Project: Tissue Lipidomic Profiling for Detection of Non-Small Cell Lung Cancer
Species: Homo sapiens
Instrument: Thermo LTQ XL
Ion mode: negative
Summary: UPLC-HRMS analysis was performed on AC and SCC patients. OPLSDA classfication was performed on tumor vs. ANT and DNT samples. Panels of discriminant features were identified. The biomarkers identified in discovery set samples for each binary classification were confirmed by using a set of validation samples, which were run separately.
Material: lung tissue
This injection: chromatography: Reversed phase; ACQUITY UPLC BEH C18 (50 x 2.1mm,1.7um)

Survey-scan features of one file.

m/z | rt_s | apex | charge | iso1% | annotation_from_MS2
295.2279 | 48 | 7.5e6 | 1 | 18 |
343.2282 | 48 | 2.9e6 | 1 | 23 |
555.2734 | 48 | 1.7e6 | 1 | 38 |
319.2282 | 49 | 2.1e7 | 1 | 20 |
595.2898 | 49 | 3.3e6 | 1 | 32 |
531.2731 | 49 | 2.7e6 | 1 | 28 |
353.2007 | 49 | 2.2e6 | - | - |
293.2124 | 49 | 1.8e6 | 1 | 20 |
481.2576 | 49 | 1.5e6 | 1 | 22 |
507.2731 | 50 | 1.3e7 | 1 | 28 |
325.1846 | 50 | 4.5e6 | 1 | 18 |
293.1795 | 52 | 1.5e7 | 1 | 15 |
524.2784 | 52 | 2.0e6 | 1 | 33 |
295.0647 | 52 | 1.5e6 | 1 | 18 |
500.2788 | 53 | 1.9e7 | 1 | 27 |
297.2436 | 53 | 2.1e6 | 1 | 18 |
588.3317 | 53 | 1.9e6 | 1 | 29 |
345.2438 | 53 | 1.5e6 | 1 | 27 |
564.3313 | 55 | 3.4e6 | 1 | 29 |
557.2889 | 55 | 2.4e6 | 1 | 36 |
528.2730 | 55 | 2.2e6 | 1 | 26 |
401.1425 | 55 | 1.9e6 | 1 | 18 |
571.2894 | 57 | 5.3e6 | 1 | 32 |
339.2002 | 57 | 4.1e6 | 1 | 20 |
476.2786 | 57 | 2.6e6 | 1 | 23 |
362.2374 | 57 | 1.9e6 | 1 | 16 |
526.2948 | 57 | 1.5e6 | 1 | 26 |
347.2594 | 57 | 1.5e6 | 1 | 20 |
597.3054 | 59 | 1.3e7 | 1 | 29 |
522.2839 | 59 | 9.6e6 | 1 | 27 | C24H45NO9P-
337.2058 | 59 | 2.3e6 | - | - |
483.2732 | 61 | 9.9e6 | 1 | 23 |
388.2529 | 61 | 2.0e6 | 1 | 23 |
509.2889 | 62 | 6.0e7 | 1 | 28 |
489.2778 | 62 | 1.2e7 | 1 | 33 |
473.2828 | 62 | 3.5e6 | 1 | 31 |
381.2319 | 62 | 1.7e6 | 1 | 20 |
608.3187 | 64 | 1.6e6 | 1 | 31 |
540.3313 | 65 | 4.9e7 | 1 | 27 |
584.3576 | 65 | 6.9e6 | 1 | 30 |
528.3098 | 65 | 3.0e6 | 1 | 31 |
391.2258 | 65 | 2.7e6 | - | - |
480.3104 | 65 | 2.1e6 | 1 | 33 |
566.3469 | 67 | 9.7e6 | 1 | 30 |
452.2786 | 69 | 1.1e7 | 1 | 24 |
655.4225 | 69 | 2.4e6 | 1 | 41 |
691.3992 | 69 | 1.8e6 | 1 | 41 |
478.2942 | 73 | 1.7e7 | 1 | 24 |
463.2835 | 73 | 5.4e6 | 1 | 24 |
524.3358 | 73 | 2.9e6 | 1 | 25 |
342.2651 | 73 | 1.8e6 | 1 | 16 |
713.3527 | 73 | 1.8e6 | 1 | 38 |
321.2107 | 74 | 8.8e6 | 1 | 18 |
417.2414 | 74 | 4.1e6 | 1 | 22 |
465.3589 | 74 | 3.2e6 | 1 | 36 |
483.3695 | 74 | 2.7e6 | 1 | 26 |
407.2571 | 74 | 2.7e6 | 1 | 26 |
437.2680 | 74 | 1.7e6 | - | - |
325.1845 | 74 | 1.7e6 | 1 | 32 |
375.2307 | 75 | 1.1e7 | 1 | 19 |
663.3888 | 75 | 5.7e6 | 1 | 36 |
479.2838 | 75 | 5.2e6 | 1 | 29 |
339.2001 | 75 | 4.5e6 | 1 | 26 |
265.1479 | 75 | 4.1e6 | 1 | 12 |
526.3519 | 75 | 3.8e6 | 1 | 27 |
293.1796 | 75 | 3.6e6 | 1 | 18 |
463.3433 | 75 | 3.3e6 | 1 | 38 |
481.3536 | 75 | 2.7e6 | 1 | 44 |
437.3274 | 75 | 2.7e6 | 1 | 26 |
491.3749 | 75 | 2.5e6 | 1 | 38 |
637.3730 | 75 | 2.2e6 | - | - |
417.3013 | 75 | 2.2e6 | 1 | 26 |
356.2809 | 75 | 2.0e6 | 1 | 25 |
451.3432 | 75 | 2.0e6 | 1 | 27 |
467.3750 | 75 | 1.5e6 | - | - |
599.3211 | 76 | 6.8e7 | 1 | 30 |
436.2835 | 76 | 4.8e7 | 1 | 25 |
524.2995 | 76 | 1.9e7 | 1 | 27 |
390.2685 | 76 | 1.4e7 | 1 | 23 |
401.2463 | 76 | 1.4e7 | 1 | 23 |
358.2424 | 76 | 5.6e6 | 1 | 22 |
697.3578 | 76 | 4.8e6 | 1 | 42 |
409.2728 | 76 | 4.7e6 | 1 | 23 |
365.2368 | 76 | 4.0e6 | 1 | 17 |
489.3588 | 76 | 3.7e6 | 1 | 30 |
312.2547 | 76 | 2.5e6 | - | - |
377.2466 | 76 | 2.4e6 | - | - |
517.3900 | 76 | 1.9e6 | 1 | 48 |
535.4008 | 76 | 1.7e6 | 1 | 41 |
821.5181 | 76 | 1.5e6 | 1 | 55 |
391.2858 | 78 | 7.2e6 | 1 | 25 |
384.2580 | 78 | 2.2e6 | - | - |
534.3204 | 78 | 1.9e6 | 1 | 31 |
416.2841 | 78 | 1.7e6 | - | - |
537.3201 | 78 | 1.5e6 | - | - |
435.2884 | 78 | 1.5e6 | - | - |
511.3044 | 80 | 5.1e7 | 1 | 26 |
271.2279 | 80 | 2.9e7 | 1 | 18 |
462.2993 | 80 | 1.4e7 | 1 | 24 |
328.2318 | 80 | 2.8e6 | 1 | 21 |
403.2625 | 80 | 2.8e6 | - | - |
552.3677 | 80 | 1.9e6 | 1 | 36 |
338.2705 | 80 | 1.6e6 | - | - |
694.4306 | 82 | 1.5e6 | 1 | 30 |
231.0314 | 89 | 1.5e6 | - | - |
321.2107 | 90 | 3.2e6 | 1 | 18 |
612.3891 | 90 | 2.0e6 | 1 | 40 |
419.1088 | 90 | 1.7e6 | - | - |
326.2704 | 90 | 1.6e6 | - | - |
419.2572 | 92 | 1.6e8 | 1 | 24 |
133.0130 | 92 | 4.2e7 | 1 | 4 |
568.3624 | 92 | 2.4e7 | 1 | 32 |
369.3011 | 92 | 2.0e7 | 1 | 21 |
451.2834 | 92 | 1.8e7 | 1 | 19 |
297.2435 | 92 | 9.3e6 | 1 | 24 |
327.2332 | 92 | 7.8e6 | 1 | 12 |
437.2678 | 92 | 7.3e6 | 1 | 22 |
437.3274 | 92 | 4.9e6 | 1 | 24 |
817.4878 | 92 | 3.9e6 | 1 | 54 |
819.5032 | 92 | 3.2e6 | 1 | 48 |
356.2267 | 92 | 2.9e6 | 1 | 21 |
445.2725 | 92 | 2.6e6 | - | - |
425.3275 | 92 | 2.6e6 | 1 | 41 |
384.2580 | 92 | 2.5e6 | - | - |
391.2259 | 92 | 2.5e6 | 1 | 29 |
417.2414 | 92 | 2.4e6 | 1 | 25 |
585.3416 | 92 | 2.4e6 | 1 | 47 |
412.2862 | 92 | 2.2e6 | 1 | 31 |
507.2733 | 92 | 2.2e6 | 1 | 28 |
352.2859 | 92 | 2.1e6 | - | - |
382.2424 | 92 | 2.1e6 | - | - |
463.2840 | 92 | 2.0e6 | - | - |
492.3101 | 92 | 2.0e6 | - | - |
421.1055 | 92 | 2.0e6 | - | - |
449.3272 | 92 | 1.9e6 | - | - |
328.2315 | 92 | 1.9e6 | - | - |
483.2728 | 92 | 1.9e6 | 1 | 33 |
664.3851 | 92 | 1.8e6 | - | - |
461.3277 | 92 | 1.6e6 | - | - |
562.3522 | 92 | 1.5e6 | - | - |
392.3173 | 92 | 1.5e6 | - | - |
303.2331 | 94 | 7.3e7 | 1 | 22 |
191.0190 | 94 | 3.5e7 | 1 | 8 |
599.3208 | 94 | 3.4e7 | - | - |
436.2833 | 94 | 1.9e7 | 1 | 24 |
509.2885 | 94 | 1.2e7 | 1 | 31 |
450.2992 | 94 | 9.4e6 | 1 | 26 |
173.0082 | 94 | 8.4e6 | 1 | 9 |
465.2988 | 94 | 7.7e6 | 1 | 24 |
439.3432 | 94 | 6.2e6 | 1 | 30 |
799.4776 | 94 | 6.2e6 | 1 | 53 |
443.3166 | 94 | 5.3e6 | - | - |
323.0792 | 94 | 4.9e6 | 1 | 12 |
358.2424 | 94 | 4.2e6 | 1 | 18 |
349.2420 | 94 | 4.1e6 | - | - |
115.0023 | 94 | 3.7e6 | - | - |
401.2461 | 94 | 3.5e6 | 1 | 30 |
283.2639 | 94 | 2.8e6 | 1 | 21 |
351.2543 | 94 | 2.6e6 | - | - |
929.5041 | 94 | 2.5e6 | 1 | 48 |
753.4192 | 94 | 2.5e6 | 1 | 40 |
451.3434 | 94 | 2.4e6 | 1 | 34 |
195.0503 | 94 | 2.3e6 | - | - |
417.3010 | 94 | 2.1e6 | - | - |
435.3117 | 94 | 2.0e6 | - | - |
483.3694 | 94 | 2.0e6 | 1 | 40 |
663.3894 | 94 | 1.9e6 | - | - |
293.0687 | 94 | 1.8e6 | - | - |
508.3405 | 94 | 1.7e6 | - | - |
903.4874 | 94 | 1.6e6 | 1 | 47 |
128.0089 | 94 | 1.5e6 | - | - |
480.3100 | 96 | 3.4e8 | 1 | 25 |
342.2473 | 96 | 2.2e7 | 1 | 19 |
181.0709 | 96 | 1.6e7 | 1 | 7 |
463.3432 | 96 | 1.4e7 | 1 | 34 |
419.3168 | 96 | 8.2e6 | 1 | 33 |
465.3591 | 96 | 8.2e6 | 1 | 29 |
329.2489 | 96 | 6.1e6 | 1 | 22 |
519.4059 | 96 | 6.1e6 | 1 | 49 |
517.3899 | 96 | 5.0e6 | 1 | 33 |
535.4006 | 96 | 4.8e6 | 1 | 38 |
132.0290 | 96 | 4.8e6 | - | - |
433.3325 | 96 | 4.3e6 | 1 | 28 |
293.1797 | 96 | 3.6e6 | 1 | 16 |
375.2306 | 96 | 3.5e6 | 1 | 22 |
453.3590 | 96 | 3.4e6 | 1 | 31 |
678.3999 | 96 | 3.4e6 | 1 | 32 |
313.2387 | 96 | 3.4e6 | 1 | 21 |
489.3588 | 96 | 3.3e6 | 1 | 35 |
815.4723 | 96 | 2.7e6 | 1 | 70 |
963.5098 | 96 | 2.4e6 | 1 | 63 |
511.4005 | 96 | 2.4e6 | 1 | 36 |
146.0447 | 96 | 2.2e6 | - | - |
965.5243 | 96 | 2.2e6 | 1 | 45 |
393.3014 | 96 | 2.1e6 | - | - |
129.0181 | 96 | 1.9e6 | - | - |
111.0074 | 96 | 1.9e6 | - | - |
471.3329 | 96 | 1.9e6 | - | - |
479.3377 | 96 | 1.8e6 | - | - |
405.3012 | 96 | 1.8e6 | - | - |
773.4617 | 96 | 1.6e6 | 1 | 51 |
662.3880 | 96 | 1.6e6 | - | - |
124.0061 | 96 | 1.5e6 | - | - |
285.2435 | 98 | 5.9e6 | 1 | 19 |
519.3344 | 98 | 4.8e6 | 1 | 25 |
371.1366 | 98 | 4.4e6 | 1 | 20 |
506.3251 | 98 | 3.7e6 | 1 | 31 |
511.3640 | 98 | 3.7e6 | 1 | 32 |
370.2951 | 98 | 2.8e6 | 1 | 35 |
395.3168 | 98 | 2.7e6 | 1 | 28 |
947.5146 | 98 | 2.4e6 | 1 | 72 |
493.3908 | 98 | 2.4e6 | 1 | 33 |
601.3297 | 98 | 2.2e6 | - | - |
843.5033 | 98 | 2.1e6 | 1 | 62 |
507.3693 | 98 | 1.6e6 | 1 | 36 |
480.3392 | 98 | 1.5e6 | - | - |
533.3851 | 98 | 1.5e6 | - | - |
427.2870 | 99 | 8.9e6 | 1 | 27 |
667.5336 | 99 | 5.2e6 | 1 | 44 |
665.4048 | 99 | 4.5e6 | 1 | 37 |
407.3168 | 99 | 3.9e6 | 1 | 33 |
339.2001 | 99 | 3.8e6 | - | - |
325.1844 | 99 | 3.7e6 | 1 | 28 |
578.3470 | 99 | 3.2e6 | 1 | 38 |
931.5191 | 99 | 3.0e6 | 1 | 46 |
509.3849 | 99 | 3.0e6 | 1 | 36 |
841.4882 | 99 | 2.6e6 | 1 | 58 |
471.2766 | 99 | 2.5e6 | 1 | 34 |
589.4477 | 99 | 2.4e6 | 1 | 36 |
949.5298 | 99 | 2.3e6 | 1 | 67 |
396.3482 | 99 | 2.2e6 | 1 | 27 |
607.4576 | 99 | 1.5e6 | 1 | 34 |
217.0480 | 101 | 1.3e7 | 1 | 7 |
491.3746 | 101 | 4.4e6 | 1 | 31 |
279.2329 | 101 | 4.0e6 | 1 | 22 |
591.4637 | 101 | 3.6e6 | 1 | 40 |
368.2629 | 101 | 3.1e6 | 1 | 40 |
426.2908 | 101 | 2.6e6 | - | - |
311.1688 | 101 | 2.5e6 | - | - |
421.2744 | 101 | 2.2e6 | - | - |
399.2686 | 101 | 1.9e6 | - | - |
786.4964 | 101 | 1.5e6 | - | - |
547.4368 | 101 | 1.5e6 | 1 | 48 |
355.3220 | 102 | 3.9e7 | 1 | 25 |
803.5087 | 102 | 1.5e7 | 1 | 46 |
435.2884 | 102 | 8.0e6 | - | - |
421.3328 | 102 | 7.4e6 | 1 | 30 |
354.3016 | 102 | 7.3e6 | 1 | 24 |
339.2542 | 102 | 2.5e6 | - | - |
565.4475 | 102 | 1.9e6 | 1 | 41 |
481.3520 | 102 | 1.6e6 | 1 | 40 |
447.3493 | 103 | 5.4e6 | 1 | 35 |
573.4528 | 103 | 5.3e6 | 1 | 33 |
445.3326 | 105 | 2.8e7 | 1 | 31 |
403.2620 | 105 | 2.3e7 | 1 | 22 |
537.4163 | 105 | 2.0e7 | 1 | 38 |
402.3014 | 105 | 2.6e6 | 1 | 22 |
467.3745 | 107 | 1.1e7 | 1 | 36 |
437.3039 | 107 | 6.1e6 | 1 | 21 |
539.4328 | 107 | 5.8e6 | 1 | 39 |
386.2737 | 107 | 3.3e6 | 1 | 21 |
418.2999 | 109 | 3.7e6 | 1 | 28 |
405.2785 | 109 | 1.6e6 | 1 | 24 |
340.2859 | 109 | 1.5e6 | 1 | 26 |
464.3148 | 111 | 4.4e7 | 1 | 27 |
444.3157 | 111 | 2.5e6 | 1 | 28 |
135.0301 | 112 | 3.9e6 | - | - |
299.2593 | 118 | 9.6e6 | 1 | 20 |
411.2924 | 123 | 1.6e6 | 1 | 19 |
889.5092 | 127 | 2.3e6 | 1 | 61 |
509.2885 | 127 | 1.8e6 | 1 | 28 |
801.4931 | 129 | 1.5e7 | 1 | 44 |
803.5084 | 129 | 1.0e7 | 1 | 46 |
775.4773 | 129 | 7.4e6 | 1 | 44 |
931.5202 | 129 | 7.2e6 | 1 | 50 |
777.4925 | 129 | 4.5e6 | 1 | 46 |
419.2571 | 129 | 3.7e6 | 1 | 19 |
491.3201 | 129 | 2.7e6 | 1 | 27 |
783.4830 | 129 | 2.4e6 | 1 | 75 |
403.2621 | 129 | 2.0e6 | 1 | 22 |
353.2699 | 129 | 1.6e6 | 1 | 23 |
464.3147 | 130 | 2.9e7 | 1 | 28 |
480.3097 | 130 | 1.2e7 | 1 | 26 |
539.4321 | 130 | 7.9e6 | 1 | 34 |
445.3326 | 130 | 7.9e6 | 1 | 33 |
537.4164 | 130 | 3.9e6 | 1 | 42 |
331.2645 | 130 | 2.7e6 | 1 | 20 |
339.2000 | 130 | 2.7e6 | - | - |
421.3326 | 130 | 2.5e6 | 1 | 27 |
856.4989 | 130 | 2.1e6 | 1 | 52 |
325.1845 | 130 | 2.0e6 | 1 | 25 |
511.4006 | 130 | 1.9e6 | 1 | 38 |
436.2832 | 130 | 1.8e6 | - | - |
810.4949 | 130 | 1.6e6 | 1 | 49 |
489.3588 | 130 | 1.5e6 | 1 | 29 |
467.3744 | 131 | 5.5e6 | 1 | 33 |
493.3903 | 131 | 5.5e6 | 1 | 35 |
519.4058 | 131 | 4.4e6 | 1 | 31 |
411.3481 | 131 | 2.7e6 | 1 | 25 |
466.3320 | 131 | 2.3e6 | 1 | 32 |
564.3734 | 131 | 1.8e6 | 1 | 45 |
828.5068 | 131 | 1.5e6 | 1 | 41 |
447.3483 | 132 | 1.9e7 | 1 | 29 |
217.0480 | 132 | 1.8e7 | 1 | 8 |
593.4793 | 132 | 1.5e7 | 1 | 43 |
181.0709 | 132 | 1.2e7 | 1 | 7 |
397.3324 | 132 | 6.1e6 | 1 | 26 |
517.3899 | 132 | 3.3e6 | 1 | 37 |
433.3324 | 132 | 3.2e6 | 1 | 28 |
770.4982 | 132 | 2.7e6 | 1 | 45 |
341.1260 | 132 | 2.3e6 | - | - |
796.5139 | 132 | 2.1e6 | 1 | 39 |
565.4478 | 132 | 1.8e6 | 1 | 44 |
812.5093 | 132 | 1.8e6 | 1 | 43 |
473.3638 | 133 | 1.3e7 | 1 | 30 |
371.1366 | 133 | 8.6e6 | 1 | 12 |
423.3483 | 133 | 7.4e6 | 1 | 30 |
449.3645 | 133 | 7.1e6 | 1 | 34 |
768.4828 | 133 | 6.0e6 | 1 | 46 |
281.2485 | 133 | 5.0e6 | 1 | 20 |
591.4636 | 133 | 3.8e6 | 1 | 41 |
575.4688 | 133 | 3.4e6 | 1 | 41 |
435.3483 | 133 | 3.2e6 | 1 | 31 |
491.3745 | 133 | 3.2e6 | 1 | 26 |
573.4528 | 133 | 3.0e6 | 1 | 42 |
465.3586 | 133 | 2.5e6 | 1 | 37 |
370.1403 | 133 | 2.4e6 | - | - |
521.4218 | 133 | 2.1e6 | 1 | 34 |
794.4981 | 133 | 2.0e6 | 1 | 45 |
545.4215 | 133 | 1.9e6 | 1 | 34 |
567.4637 | 133 | 1.7e6 | 1 | 35 |
834.5508 | 135 | 1.5e6 | 1 | 55 |
535.4006 | 136 | 2.8e6 | - | - |
761.4979 | 136 | 2.0e6 | 1 | 37 |
759.4821 | 136 | 1.5e6 | 1 | 49 |
508.3406 | 138 | 1.5e6 | 1 | 33 |
133.0130 | 139 | 1.3e7 | - | - |
265.1479 | 139 | 2.0e6 | 1 | 12 |
531.3457 | 139 | 1.6e6 | 1 | 34 |
465.3046 | 140 | 4.1e8 | 1 | 29 |
647.3840 | 140 | 1.2e7 | 1 | 37 |
481.2991 | 140 | 3.9e6 | 1 | 39 |
249.0785 | 140 | 2.7e6 | 1 | 10 |
215.0093 | 140 | 1.8e6 | - | - |
505.3358 | 140 | 1.6e6 | 1 | 39 |
279.0892 | 141 | 1.2e7 | 1 | 10 |
126.9037 | 141 | 8.9e6 | - | - |
807.4211 | 141 | 3.1e6 | 1 | 43 |
370.2786 | 141 | 1.8e6 | 1 | 21 |
278.0928 | 142 | 3.1e6 | - | - |
832.5355 | 142 | 1.5e6 | - | - |
787.5136 | 143 | 6.6e6 | 1 | 51 |
454.3225 | 143 | 2.8e6 | - | - |
723.5965 | 143 | 1.7e6 | 1 | 44 |
455.3186 | 145 | 1.1e7 | 1 | 26 |
785.4982 | 145 | 3.9e6 | 1 | 53 |
499.3083 | 145 | 3.2e6 | 1 | 27 |
377.0857 | 145 | 2.2e6 | - | - |
547.3660 | 145 | 1.7e6 | 1 | 36 |
577.3751 | 149 | 1.7e6 | 1 | 36 |
425.3640 | 150 | 2.1e6 | 1 | 30 |
495.3154 | 154 | 8.2e6 | 1 | 32 |
446.3313 | 158 | 2.2e6 | 1 | 27 |
472.3468 | 158 | 1.6e6 | 1 | 28 |
135.0301 | 167 | 2.8e6 | - | - |
509.3307 | 168 | 3.9e6 | 1 | 32 |
591.3910 | 172 | 3.7e6 | 1 | 38 |
443.2477 | 174 | 2.6e6 | 1 | 32 |
112.9842 | 177 | 8.8e6 | - | - |
761.4978 | 188 | 1.8e6 | 1 | 54 |
803.5078 | 188 | 1.6e6 | 1 | 70 |
752.4880 | 188 | 1.5e6 | 1 | 38 |
509.3306 | 189 | 4.0e6 | 1 | 27 |
780.5192 | 189 | 2.6e6 | 1 | 40 |
495.4059 | 189 | 2.2e6 | 1 | 41 |
170.8323 | 189 | 1.5e6 | - | - |
465.3045 | 190 | 2.4e7 | 1 | 29 |
787.5139 | 190 | 7.2e6 | 1 | 43 |
475.3794 | 190 | 5.8e6 | 1 | 33 |
493.3359 | 190 | 5.2e6 | 1 | 34 |
521.4214 | 190 | 4.0e6 | 1 | 38 |
449.3639 | 190 | 3.9e6 | 1 | 31 |
915.5996 | 190 | 3.1e6 | 1 | 55 |
595.3871 | 190 | 2.9e6 | 1 | 39 |
283.2642 | 190 | 2.8e6 | 1 | 20 |
451.3798 | 190 | 2.7e6 | 1 | 34 |
961.6058 | 190 | 2.2e6 | 1 | 62 |
519.4057 | 190 | 2.2e6 | 1 | 34 |
537.4163 | 190 | 1.9e6 | 1 | 29 |
477.3963 | 190 | 1.6e6 | 1 | 32 |
545.4215 | 190 | 1.5e6 | 1 | 40 |
371.1366 | 192 | 2.1e7 | 1 | 15 |
377.0857 | 192 | 6.1e6 | 1 | 17 |
370.1404 | 192 | 5.4e6 | - | - |
341.1260 | 192 | 5.3e6 | 1 | 11 |
503.4114 | 192 | 4.2e6 | 1 | 36 |
575.4688 | 192 | 4.1e6 | 1 | 41 |
573.4530 | 192 | 4.1e6 | 1 | 43 |
577.4848 | 192 | 2.5e6 | 1 | 39 |
591.4641 | 192 | 1.9e6 | 1 | 46 |
